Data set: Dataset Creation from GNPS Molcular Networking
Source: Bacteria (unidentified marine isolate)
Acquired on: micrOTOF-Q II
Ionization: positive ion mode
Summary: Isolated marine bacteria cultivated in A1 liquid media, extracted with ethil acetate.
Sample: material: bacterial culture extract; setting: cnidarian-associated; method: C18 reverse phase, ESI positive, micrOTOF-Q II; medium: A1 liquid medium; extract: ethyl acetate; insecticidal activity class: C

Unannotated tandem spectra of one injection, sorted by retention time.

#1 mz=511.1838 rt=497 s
Mz 511.1886 Int 97.3
Mz 509.2544 Int 84.0
Mz 319.0950 Int 55.7
Mz 302.1497 Int 51.0
Mz 301.0809 Int 52.5
Mz 300.1069 Int 100.0
Mz 284.1258 Int 35.8
Mz 283.0739 Int 39.3
Mz 282.1110 Int 49.0
Mz 134.0536 Int 36.2

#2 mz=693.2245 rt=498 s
Mz 525.1125 Int 30.0
Mz 524.1217 Int 35.1
Mz 502.1018 Int 31.4
Mz 501.0839 Int 100.0
Mz 485.0450 Int 15.3
Mz 484.0989 Int 27.2
Mz 483.0798 Int 63.7
Mz 446.1426 Int 20.9
Mz 414.1129 Int 14.6
Mz 283.0824 Int 14.2

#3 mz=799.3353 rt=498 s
Mz 630.2227 Int 31.2
Mz 591.2041 Int 18.0
Mz 590.2007 Int 72.7
Mz 589.1862 Int 100.0
Mz 494.2086 Int 24.5
Mz 493.2170 Int 59.8
Mz 367.1165 Int 18.8
Mz 326.1058 Int 18.1
Mz 303.0764 Int 43.3
Mz 285.0773 Int 22.7

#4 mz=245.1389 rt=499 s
Mz 154.0728 Int 10.3
Mz 137.0692 Int 6.2
Mz 125.0694 Int 8.4
Mz 121.0842 Int 8.9
Mz 120.0798 Int 100.0
Mz 105.0633 Int 4.1
Mz 103.0525 Int 62.5
Mz 98.0535 Int 18.5
Mz 97.0447 Int 4.3
Mz 91.0493 Int 5.5

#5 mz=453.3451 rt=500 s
Mz 453.3447 Int 91.5
Mz 435.3300 Int 23.3
Mz 245.1303 Int 13.0
Mz 154.0753 Int 38.1
Mz 138.1288 Int 6.2
Mz 120.0797 Int 100.0
Mz 114.0930 Int 11.8
Mz 103.0529 Int 10.8
Mz 100.1096 Int 9.9
Mz 98.0572 Int 15.7

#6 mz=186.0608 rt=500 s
Mz 144.0490 Int 33.8
Mz 126.0292 Int 5.9
Mz 115.0478 Int 8.4
Mz 114.0219 Int 8.9
Mz 113.0283 Int 100.0
Mz 112.0238 Int 56.6
Mz 105.0418 Int 4.0
Mz 99.0289 Int 6.3
Mz 98.0058 Int 6.8
Mz 97.0048 Int 7.0

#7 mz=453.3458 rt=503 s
Mz 453.3448 Int 100.0
Mz 436.3375 Int 5.4
Mz 435.3336 Int 23.7
Mz 245.1320 Int 5.6
Mz 154.0746 Int 14.5
Mz 120.0791 Int 38.6
Mz 114.0896 Int 3.9
Mz 103.0517 Int 4.7
Mz 100.1089 Int 13.4
Mz 98.0575 Int 5.6

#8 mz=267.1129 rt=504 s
Mz 265.0984 Int 100.0
Mz 249.0567 Int 32.5
Mz 132.0283 Int 30.5
Mz 119.0735 Int 42.4
Mz 118.0662 Int 55.0
Mz 115.0516 Int 83.4
Mz 109.0749 Int 36.4
Mz 106.0511 Int 49.0
Mz 95.0689 Int 29.1
Mz 94.0596 Int 29.8

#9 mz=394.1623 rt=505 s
Mz 394.1617 Int 100.0
Mz 377.1413 Int 32.8
Mz 376.1512 Int 50.6
Mz 353.1526 Int 9.0
Mz 352.1504 Int 47.2
Mz 335.1245 Int 7.4
Mz 334.1412 Int 9.1
Mz 333.1454 Int 9.7
Mz 317.1143 Int 8.9
Mz 147.0937 Int 8.7

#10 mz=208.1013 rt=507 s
Mz 147.0712 Int 34.3
Mz 141.0680 Int 34.3
Mz 138.0539 Int 45.7
Mz 123.0412 Int 100.0
Mz 121.0699 Int 45.0
Mz 118.0497 Int 35.0
Mz 105.0791 Int 42.8
Mz 103.0513 Int 90.0
Mz 102.0413 Int 56.4
Mz 98.0458 Int 67.9

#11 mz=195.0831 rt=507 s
Mz 147.0824 Int 59.5
Mz 133.0733 Int 68.6
Mz 121.0706 Int 62.8
Mz 109.0581 Int 85.9
Mz 107.0830 Int 49.6
Mz 99.0465 Int 66.1
Mz 98.0537 Int 68.6
Mz 96.0783 Int 44.6
Mz 95.0607 Int 100.0
Mz 93.0584 Int 56.2

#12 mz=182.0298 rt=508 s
Mz 165.0179 Int 76.1
Mz 164.0118 Int 82.4
Mz 136.0179 Int 78.7
Mz 110.0077 Int 79.4
Mz 109.0067 Int 100.0
Mz 102.0314 Int 47.8
Mz 97.9950 Int 43.0
Mz 97.0042 Int 50.4
Mz 95.9972 Int 45.2
Mz 94.9860 Int 45.9

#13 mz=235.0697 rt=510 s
Mz 154.0605 Int 30.7
Mz 145.0793 Int 58.6
Mz 118.0585 Int 46.4
Mz 107.0535 Int 41.9
Mz 106.0617 Int 30.7
Mz 106.0421 Int 44.1
Mz 105.0722 Int 37.4
Mz 97.0223 Int 52.0
Mz 96.0105 Int 34.1
Mz 95.0084 Int 100.0

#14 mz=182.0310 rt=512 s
Mz 165.0138 Int 21.7
Mz 164.0211 Int 100.0
Mz 136.0232 Int 68.5
Mz 129.9898 Int 26.4
Mz 124.0217 Int 83.0
Mz 123.0121 Int 37.7
Mz 122.0064 Int 25.2
Mz 109.0050 Int 21.6
Mz 99.0092 Int 40.7
Mz 95.9972 Int 18.9

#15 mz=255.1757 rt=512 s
Mz 154.0620 Int 9.2
Mz 140.1046 Int 8.0
Mz 130.1255 Int 100.0
Mz 115.0536 Int 7.5
Mz 112.1160 Int 8.5
Mz 111.0425 Int 24.0
Mz 109.0338 Int 13.5
Mz 98.0577 Int 12.7
Mz 97.0642 Int 29.7
Mz 95.0424 Int 16.9

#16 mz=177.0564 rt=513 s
Mz 135.0874 Int 34.7
Mz 131.0541 Int 49.4
Mz 122.0278 Int 29.5
Mz 118.0662 Int 33.5
Mz 115.0565 Int 40.9
Mz 113.0304 Int 24.4
Mz 108.0802 Int 24.4
Mz 105.0690 Int 67.6
Mz 104.0601 Int 25.0
Mz 103.0562 Int 100.0

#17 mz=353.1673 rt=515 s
Mz 351.1749 Int 100.0
Mz 337.1311 Int 50.7
Mz 279.1486 Int 71.9
Mz 269.0912 Int 81.0
Mz 159.0420 Int 46.2
Mz 154.0448 Int 43.9
Mz 153.1355 Int 80.3
Mz 124.0944 Int 43.9
Mz 105.0618 Int 46.2
Mz 99.0460 Int 59.8

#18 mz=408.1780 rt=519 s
Mz 408.1758 Int 96.9
Mz 391.1544 Int 14.9
Mz 390.1645 Int 8.5
Mz 353.1534 Int 17.2
Mz 352.1495 Int 100.0
Mz 347.1570 Int 11.0
Mz 335.1283 Int 15.6
Mz 334.1450 Int 24.6
Mz 317.1170 Int 6.5
Mz 147.0928 Int 9.1

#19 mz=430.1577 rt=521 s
Mz 430.1588 Int 100.0
Mz 428.3139 Int 21.6
Mz 428.2039 Int 4.1
Mz 411.1418 Int 4.7
Mz 338.1383 Int 2.5
Mz 307.0723 Int 2.4
Mz 275.1484 Int 2.4
Mz 130.0610 Int 2.9
Mz 98.0927 Int 7.0
Mz 96.0757 Int 3.1

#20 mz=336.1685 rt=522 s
Mz 336.1670 Int 100.0
Mz 334.1715 Int 12.6
Mz 334.0905 Int 15.2
Mz 319.1051 Int 12.8
Mz 317.1310 Int 19.0
Mz 277.1046 Int 15.0
Mz 272.0925 Int 17.1
Mz 137.0716 Int 14.3
Mz 136.0600 Int 93.9
Mz 117.0569 Int 14.3

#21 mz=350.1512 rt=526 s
Mz 348.1899 Int 4.2
Mz 333.1112 Int 3.3
Mz 131.0663 Int 10.3
Mz 130.0643 Int 100.0
Mz 122.0675 Int 3.3
Mz 103.0511 Int 8.0

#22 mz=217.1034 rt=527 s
Mz 157.0769 Int 13.2
Mz 131.0663 Int 11.2
Mz 130.0659 Int 100.0
Mz 119.0677 Int 8.6
Mz 118.0645 Int 76.7
Mz 117.0559 Int 10.0
Mz 104.0547 Int 6.9
Mz 103.0518 Int 68.4
Mz 100.0356 Int 18.6
Mz 91.0518 Int 7.9

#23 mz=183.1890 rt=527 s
Mz 139.0110 Int 4.4
Mz 126.0339 Int 13.8
Mz 115.0591 Int 3.6
Mz 112.0178 Int 3.2
Mz 110.0478 Int 3.4
Mz 107.0700 Int 4.2
Mz 102.1073 Int 14.8
Mz 101.1077 Int 100.0
Mz 99.0222 Int 3.2
Mz 93.0526 Int 3.4

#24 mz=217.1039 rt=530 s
Mz 157.0802 Int 6.0
Mz 131.0678 Int 18.2
Mz 130.0644 Int 100.0
Mz 128.0501 Int 6.2
Mz 118.0638 Int 77.0
Mz 117.0545 Int 8.1
Mz 104.0552 Int 8.3
Mz 103.0512 Int 55.0
Mz 100.0351 Int 13.8
Mz 91.0490 Int 7.8

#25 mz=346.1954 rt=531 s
Mz 346.1936 Int 100.0
Mz 344.1693 Int 2.6
Mz 330.1818 Int 3.9
Mz 328.1140 Int 1.8
Mz 301.1246 Int 3.3
Mz 154.1402 Int 1.8
Mz 153.1474 Int 2.8
Mz 143.0808 Int 1.8
Mz 130.0656 Int 8.4
Mz 110.0915 Int 5.3

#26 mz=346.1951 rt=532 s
Mz 346.1942 Int 100.0
Mz 330.1673 Int 3.6
Mz 328.1511 Int 1.9
Mz 327.1225 Int 3.3
Mz 320.1761 Int 2.2
Mz 162.0384 Int 2.6
Mz 153.1462 Int 1.9
Mz 130.0610 Int 4.7
Mz 118.0580 Int 2.9
Mz 110.0925 Int 4.5

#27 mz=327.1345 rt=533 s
Mz 310.1599 Int 25.4
Mz 308.1313 Int 17.3
Mz 259.0799 Int 22.9
Mz 258.0759 Int 100.0
Mz 132.0415 Int 28.0
Mz 130.0634 Int 40.2
Mz 117.0508 Int 25.6
Mz 107.0476 Int 15.9
Mz 104.0479 Int 19.7
Mz 103.0492 Int 15.3

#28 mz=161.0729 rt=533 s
Mz 135.0538 Int 38.0
Mz 133.0546 Int 47.8
Mz 132.0594 Int 81.5
Mz 131.8668 Int 15.2
Mz 131.0560 Int 38.0
Mz 115.0472 Int 39.1
Mz 107.0455 Int 100.0
Mz 106.0627 Int 41.3
Mz 104.0406 Int 55.4
Mz 91.0384 Int 64.1

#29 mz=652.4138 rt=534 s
Mz 652.4109 Int 90.5
Mz 636.3879 Int 32.0
Mz 635.3879 Int 100.0
Mz 435.1569 Int 23.8
Mz 407.1634 Int 21.3
Mz 365.1356 Int 18.3
Mz 357.1414 Int 21.1
Mz 351.1442 Int 17.7
Mz 350.1528 Int 31.8
Mz 120.0784 Int 19.4

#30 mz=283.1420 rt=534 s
Mz 267.1126 Int 100.0
Mz 265.1306 Int 24.6
Mz 140.0531 Int 3.2
Mz 131.0678 Int 3.1
Mz 130.0638 Int 14.1
Mz 103.0543 Int 8.2
